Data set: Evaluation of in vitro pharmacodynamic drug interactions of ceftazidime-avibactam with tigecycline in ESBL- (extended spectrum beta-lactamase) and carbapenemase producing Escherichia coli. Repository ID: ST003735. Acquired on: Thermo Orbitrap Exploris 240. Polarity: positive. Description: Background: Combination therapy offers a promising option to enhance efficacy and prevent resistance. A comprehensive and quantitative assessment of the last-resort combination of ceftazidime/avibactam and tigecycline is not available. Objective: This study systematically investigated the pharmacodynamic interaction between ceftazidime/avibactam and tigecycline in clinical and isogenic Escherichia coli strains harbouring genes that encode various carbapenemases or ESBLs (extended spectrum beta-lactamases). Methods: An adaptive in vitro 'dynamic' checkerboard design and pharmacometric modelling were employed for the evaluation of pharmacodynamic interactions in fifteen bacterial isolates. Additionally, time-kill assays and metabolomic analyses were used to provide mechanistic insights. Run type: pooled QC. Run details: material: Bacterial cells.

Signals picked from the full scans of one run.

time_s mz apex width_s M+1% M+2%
480 188.105 2.7e6 3 8 -
480 290.171 2.5e6 6 - -
480 104.070 2.3e6 4 - -
480 262.148 2.0e6 16 9 -
480 129.102 1.2e6 6 - -
480 424.207 1.1e6 4 - -
480 447.245 6.0e5 4 - -
481 217.082 5.1e6 4 - -
481 341.134 1.1e6 5 12 -
481 70.064 1.1e6 5 - -
481 71.068 7.0e5 6 - -
481 440.232 6.0e5 8 30 -
481 344.145 5.8e5 7 - -
482 385.124 1.9e6 5 21 -
483 338.050 1.1e6 10 - -
483 340.047 1.0e6 9 - -
483 713.066 9.5e5 10 - -
483 285.047 9.3e5 10 - -
483 711.069 7.5e5 10 - -
483 283.050 5.9e5 10 - -
483 336.053 5.8e5 10 - -
484 173.128 1.3e6 12 10 -
484 715.063 7.8e5 10 - -
485 74.060 1.3e6 11 - -
486 305.134 5.8e6 6 12 -
486 277.085 4.8e6 8 10 4
486 146.081 9.3e5 10 - -
486 182.048 6.6e5 5 - -
487 241.154 1.2e6 12 15 -
487 265.154 1.0e6 13 - -
487 292.129 6.3e5 9 20 -
487 463.185 5.7e5 10 - -
488 72.081 5.4e6 9 - -
488 263.139 2.4e6 11 15 -
488 185.092 1.5e6 6 - -
488 193.090 1.1e6 10 15 -
488 229.118 9.9e5 11 14 -
488 359.265 9.4e5 6 - -
488 400.207 8.5e5 6 21 -
488 385.219 5.8e5 14 - -
489 174.087 3.4e6 6 8 11
489 253.118 3.2e6 7 13 -
489 258.108 1.4e6 6 25 -
489 211.144 1.2e6 10 18 -
489 447.244 7.7e5 6 19 -
489 485.271 5.6e5 7 - -
490 269.161 5.7e6 6 15 4
490 251.106 5.4e6 6 - -
490 249.090 3.6e6 6 12 4
490 130.050 3.3e6 8 6 -
490 230.150 3.0e6 7 11 -
490 169.097 1.3e6 6 - -
490 401.287 1.2e6 6 - -
490 336.159 1.2e6 6 - -
490 267.108 1.2e6 6 13 -
490 199.107 1.1e6 10 15 -
490 267.101 1.1e6 11 18 -
490 320.181 1.1e6 7 9 -
490 531.277 9.7e5 7 25 -
490 213.087 9.0e5 8 - -
490 197.128 8.5e5 12 16 -
490 291.170 7.4e5 11 21 -
490 207.080 6.9e5 5 - -
490 281.149 6.6e5 10 - -
490 148.060 6.6e5 10 - -
490 305.113 6.4e5 6 - -
490 322.139 6.2e5 6 - -
490 527.282 6.1e5 6 24 -
490 259.165 5.7e5 11 - -
491 257.149 4.1e6 10 11 -
491 225.123 1.2e6 11 11 -
491 291.134 9.9e5 11 - -
491 410.203 9.1e5 4 - -
491 291.097 8.5e5 3 - -
491 239.139 8.2e5 11 15 -
491 171.076 7.0e5 6 - -
492 283.126 7.5e5 4 - -
493 279.131 1.3e6 4 11 -
493 265.116 1.0e6 4 - -
493 242.938 9.0e5 3 - -
493 319.171 6.0e5 3 - -
494 174.014 5.9e6 4 - -
494 82.945 5.2e6 6 - -
494 309.988 2.7e6 4 8 -
494 162.998 2.1e6 4 - -
494 184.979 1.5e6 4 - -
494 263.098 1.2e6 6 10 -
494 252.967 1.0e6 4 - -
494 242.001 8.9e5 4 - -
494 377.976 8.3e5 5 - -
494 445.963 7.3e5 5 - -
494 188.029 6.7e5 6 - -
494 513.950 6.3e5 4 - -
495 284.910 9.3e5 9 - -
496 556.859 6.6e6 7 8 31
496 624.846 5.3e6 7 11 36
496 702.862 4.6e6 6 12 5
496 692.833 4.0e6 7 11 34
496 160.034 3.4e6 8 7 -
496 294.939 3.3e6 7 4 -
